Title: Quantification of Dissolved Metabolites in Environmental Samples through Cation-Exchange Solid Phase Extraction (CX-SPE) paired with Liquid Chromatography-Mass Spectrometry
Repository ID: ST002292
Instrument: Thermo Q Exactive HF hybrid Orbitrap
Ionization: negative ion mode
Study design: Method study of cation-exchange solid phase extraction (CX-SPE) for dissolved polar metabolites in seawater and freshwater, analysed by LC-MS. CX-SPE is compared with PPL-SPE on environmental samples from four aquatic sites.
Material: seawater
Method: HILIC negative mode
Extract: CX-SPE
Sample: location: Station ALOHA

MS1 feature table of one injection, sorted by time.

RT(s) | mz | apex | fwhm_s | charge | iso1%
128 | 138.066 | 2.5e5 | 21 | - | -
128 | 108.056 | 2.4e5 | 19 | - | -
128 | 214.145 | 2.2e5 | 7 | - | -
128 | 162.067 | 2.1e5 | 11 | - | -
128 | 121.040 | 1.8e5 | 22 | - | -
128 | 162.078 | 1.8e5 | 16 | - | -
128 | 189.078 | 1.8e5 | 12 | - | -
128 | 79.029 | 1.6e5 | 10 | - | -
128 | 104.024 | 1.5e5 | 15 | - | -
128 | 147.044 | 1.3e5 | 12 | - | -
128 | 135.056 | 1.3e5 | 19 | - | -
128 | 119.061 | 1.2e5 | 19 | - | -
128 | 152.022 | 1.2e5 | 5 | - | -
128 | 146.035 | 1.1e5 | 26 | - | -
128 | 76.003 | 1.1e5 | 5 | - | -
128 | 160.062 | 1.1e5 | 24 | - | -
128 | 98.035 | 1.1e5 | 21 | - | -
128 | 61.027 | 1.1e5 | 25 | - | -
128 | 182.020 | 1.1e5 | 7 | - | -
128 | 142.040 | 9.4e4 | 3 | - | -
128 | 204.089 | 9.3e4 | 15 | - | -
128 | 102.055 | 9.1e4 | 189 | - | -
128 | 109.051 | 8.8e4 | 8 | - | -
128 | 71.013 | 8.8e4 | 60 | - | -
128 | 110.043 | 8.7e4 | 11 | - | -
128 | 188.093 | 8.3e4 | 17 | - | -
128 | 133.059 | 8.3e4 | 14 | - | -
128 | 84.019 | 8.2e4 | 18 | - | -
128 | 158.046 | 8.2e4 | 8 | - | -
128 | 140.046 | 7.8e4 | 9 | - | -
128 | 127.050 | 7.2e4 | 26 | - | -
128 | 122.071 | 6.7e4 | 6 | - | -
128 | 147.031 | 6.6e4 | 5 | - | -
128 | 215.028 | 6.6e4 | 6 | - | -
128 | 204.066 | 5.0e4 | 4 | - | -
129 | 110.024 | 1.7e5 | 13 | - | -
129 | 181.086 | 8.0e4 | 10 | - | -
129 | 115.003 | 7.8e4 | 59 | - | -
129 | 132.867 | 7.7e4 | 9 | - | -
129 | 167.107 | 7.5e4 | 7 | - | -
129 | 250.145 | 5.6e4 | 23 | - | -
129 | 125.899 | 4.7e4 | 6 | - | -
130 | 196.025 | 2.5e5 | 6 | - | -
130 | 396.080 | 1.6e5 | 5 | - | -
130 | 266.068 | 8.5e4 | 11 | - | -
130 | 212.986 | 6.3e4 | 7 | - | -
131 | 151.039 | 3.7e5 | 5 | - | -
131 | 235.061 | 2.2e5 | 9 | - | -
131 | 429.044 | 1.5e5 | 5 | - | -
131 | 187.061 | 1.5e5 | 41 | - | -
131 | 218.552 | 1.4e5 | 7 | - | -
131 | 121.065 | 1.2e5 | 8 | - | -
131 | 336.402 | 1.1e5 | 6 | - | -
131 | 120.045 | 1.0e5 | 6 | - | -
131 | 227.272 | 9.0e4 | 8 | - | -
131 | 92.032 | 8.2e4 | 8 | - | -
131 | 199.073 | 7.1e4 | 13 | - | -
131 | 252.067 | 7.0e4 | 5 | - | -
131 | 184.343 | 6.7e4 | 4 | - | -
131 | 110.939 | 6.6e4 | 6 | - | -
131 | 146.054 | 5.6e4 | 6 | - | -
131 | 336.391 | 5.2e4 | 6 | - | -
131 | 237.089 | 5.1e4 | 24 | - | -
131 | 84.044 | 5.0e4 | 6 | - | -
131 | 200.057 | 4.9e4 | 6 | - | -
131 | 151.062 | 4.8e4 | 6 | - | -
132 | 210.041 | 3.1e5 | 14 | - | -
132 | 151.092 | 2.1e5 | 6 | - | -
132 | 219.057 | 1.8e5 | 8 | - | -
132 | 137.060 | 1.3e5 | 9 | - | -
132 | 201.077 | 1.1e5 | 21 | - | -
132 | 136.016 | 9.3e4 | 6 | - | -
132 | 61.036 | 8.4e4 | 20 | - | -
132 | 200.173 | 5.3e4 | 9 | - | -
133 | 173.082 | 3.8e5 | 7 | - | -
133 | 133.040 | 1.2e5 | 32 | - | -
133 | 190.073 | 1.1e5 | 17 | - | -
133 | 158.072 | 9.6e4 | 6 | - | -
133 | 216.052 | 7.9e4 | 11 | - | -
133 | 128.034 | 7.6e4 | 81 | - | -
133 | 191.093 | 7.2e4 | 16 | - | -
133 | 61.017 | 2.3e5 | 6 | - | -
133 | 167.997 | 1.9e5 | 8 | - | -
133 | 140.071 | 1.4e5 | 36 | - | -
133 | 173.046 | 1.3e5 | 27 | - | -
133 | 100.960 | 7.6e4 | 5 | - | -
133 | 126.030 | 7.0e4 | 6 | - | -
133 | 249.077 | 6.5e4 | 8 | - | -
133 | 153.030 | 6.2e4 | 5 | - | -
134 | 185.082 | 2.2e5 | 7 | - | -
134 | 153.981 | 2.0e5 | 10 | - | -
134 | 174.970 | 2.0e5 | 6 | - | -
134 | 195.506 | 1.9e5 | 6 | - | -
134 | 192.043 | 1.8e5 | 5 | - | -
134 | 201.113 | 1.6e5 | 6 | - | -
134 | 218.547 | 1.6e5 | 6 | - | -
134 | 303.034 | 1.4e5 | 6 | - | -
134 | 240.034 | 1.2e5 | 4 | - | -
134 | 269.082 | 1.1e5 | 4 | - | -
134 | 160.076 | 1.1e5 | 9 | - | -
134 | 261.137 | 1.0e5 | 6 | - | -
134 | 127.076 | 9.2e4 | 11 | - | -
134 | 176.071 | 9.0e4 | 11 | - | -
134 | 139.076 | 8.4e4 | 11 | - | -
134 | 175.040 | 7.7e4 | 7 | - | -
134 | 235.098 | 7.1e4 | 7 | - | -
134 | 155.035 | 6.8e4 | 13 | - | -
134 | 107.049 | 6.0e4 | 16 | - | -
134 | 240.088 | 5.9e4 | 9 | - | -
134 | 263.093 | 5.5e4 | 7 | - | -
135 | 94.029 | 3.4e5 | 6 | - | -
135 | 131.070 | 3.2e5 | 4 | - | -
135 | 136.040 | 2.9e5 | 7 | - | -
135 | 119.049 | 2.7e5 | 4 | - | -
135 | 126.904 | 2.7e5 | 8 | - | -
135 | 271.167 | 2.3e5 | 5 | - | -
135 | 178.050 | 2.0e5 | 7 | - | -
135 | 222.077 | 1.9e5 | 6 | - | -
135 | 137.035 | 1.8e5 | 11 | - | -
135 | 115.039 | 1.7e5 | 6 | - | -
135 | 179.071 | 1.7e5 | 5 | - | -
135 | 235.007 | 1.6e5 | 5 | - | -
135 | 174.055 | 1.5e5 | 7 | - | -
135 | 180.052 | 1.5e5 | 6 | - | -
135 | 167.071 | 1.4e5 | 6 | - | -
135 | 152.071 | 1.3e5 | 7 | - | -
135 | 166.081 | 1.3e5 | 4 | - | -
135 | 169.050 | 1.3e5 | 5 | - | -
135 | 139.039 | 1.2e5 | 7 | - | -
135 | 215.093 | 1.2e5 | 7 | - | -
135 | 242.013 | 1.2e5 | 5 | - | -
135 | 183.067 | 1.2e5 | 23 | - | -
135 | 205.025 | 1.1e5 | 6 | - | -
135 | 83.049 | 1.1e5 | 4 | - | -
135 | 153.055 | 1.0e5 | 11 | - | -
135 | 141.019 | 1.0e5 | 6 | - | -
135 | 151.076 | 9.8e4 | 7 | - | -
135 | 219.023 | 9.5e4 | 4 | - | -
135 | 206.082 | 9.3e4 | 13 | - | -
135 | 97.065 | 9.2e4 | 22 | - | -
135 | 224.049 | 9.2e4 | 6 | - | -
135 | 208.061 | 9.0e4 | 8 | - | -
135 | 223.098 | 8.9e4 | 7 | - | -
135 | 236.093 | 8.5e4 | 6 | - | -
135 | 158.082 | 8.0e4 | 6 | - | -
135 | 230.082 | 7.9e4 | 4 | - | -
135 | 122.060 | 7.6e4 | 11 | - | -
135 | 180.103 | 7.0e4 | 5 | - | -
135 | 178.087 | 7.0e4 | 5 | - | -
135 | 211.097 | 6.9e4 | 10 | - | -
135 | 180.030 | 6.7e4 | 9 | - | -
135 | 317.140 | 6.5e4 | 13 | - | -
135 | 163.076 | 6.0e4 | 5 | - | -
135 | 208.098 | 5.9e4 | 9 | - | -
135 | 220.098 | 5.9e4 | 9 | - | -
135 | 96.044 | 5.7e4 | 15 | - | -
135 | 109.028 | 5.7e4 | 10 | - | -
135 | 116.071 | 5.4e4 | 6 | - | -
135 | 182.082 | 5.2e4 | 12 | - | -
135 | 315.124 | 4.8e4 | 6 | - | -
136 | 437.107 | 3.7e5 | 6 | 1 | 30
136 | 150.055 | 3.3e5 | 5 | - | -
136 | 264.088 | 3.2e5 | 8 | - | -
136 | 187.097 | 3.1e5 | 5 | - | -
136 | 123.044 | 3.0e5 | 5 | - | -
136 | 226.109 | 2.9e5 | 5 | - | -
136 | 127.039 | 2.8e5 | 7 | - | -
136 | 128.083 | 2.5e5 | 4 | - | -
136 | 361.224 | 2.4e5 | 4 | - | -
136 | 172.097 | 2.3e5 | 5 | - | -
136 | 215.525 | 2.1e5 | 4 | - | -
136 | 197.024 | 1.9e5 | 7 | - | -
136 | 192.066 | 1.9e5 | 6 | - | -
136 | 208.020 | 1.8e5 | 4 | - | -
136 | 254.013 | 1.7e5 | 7 | - | -
136 | 125.060 | 1.7e5 | 6 | - | -
136 | 181.050 | 1.6e5 | 7 | - | -
136 | 204.017 | 1.5e5 | 5 | - | -
136 | 185.045 | 1.5e5 | 11 | - | -
136 | 141.055 | 1.4e5 | 5 | - | -
136 | 147.056 | 1.4e5 | 6 | - | -
136 | 241.145 | 1.2e5 | 4 | - | -
136 | 111.044 | 1.2e5 | 6 | - | -
136 | 113.023 | 1.1e5 | 6 | - | -
136 | 275.130 | 1.1e5 | 5 | - | -
136 | 182.046 | 1.1e5 | 11 | - | -
136 | 113.060 | 1.0e5 | 24 | - | -
136 | 217.108 | 9.5e4 | 7 | - | -
136 | 303.124 | 8.5e4 | 4 | - | -
136 | 243.088 | 8.2e4 | 11 | - | -
136 | 99.044 | 8.1e4 | 18 | - | -
136 | 109.065 | 7.6e4 | 6 | - | -
136 | 148.076 | 7.2e4 | 6 | - | -
136 | 247.098 | 6.9e4 | 7 | - | -
136 | 204.066 | 6.6e4 | 8 | - | -
136 | 180.066 | 6.4e4 | 13 | - | -
136 | 218.032 | 5.8e4 | 6 | - | -
136 | 162.056 | 4.9e4 | 6 | - | -
137 | 243.161 | 2.9e5 | 5 | - | -
137 | 79.956 | 2.8e5 | 25 | - | -
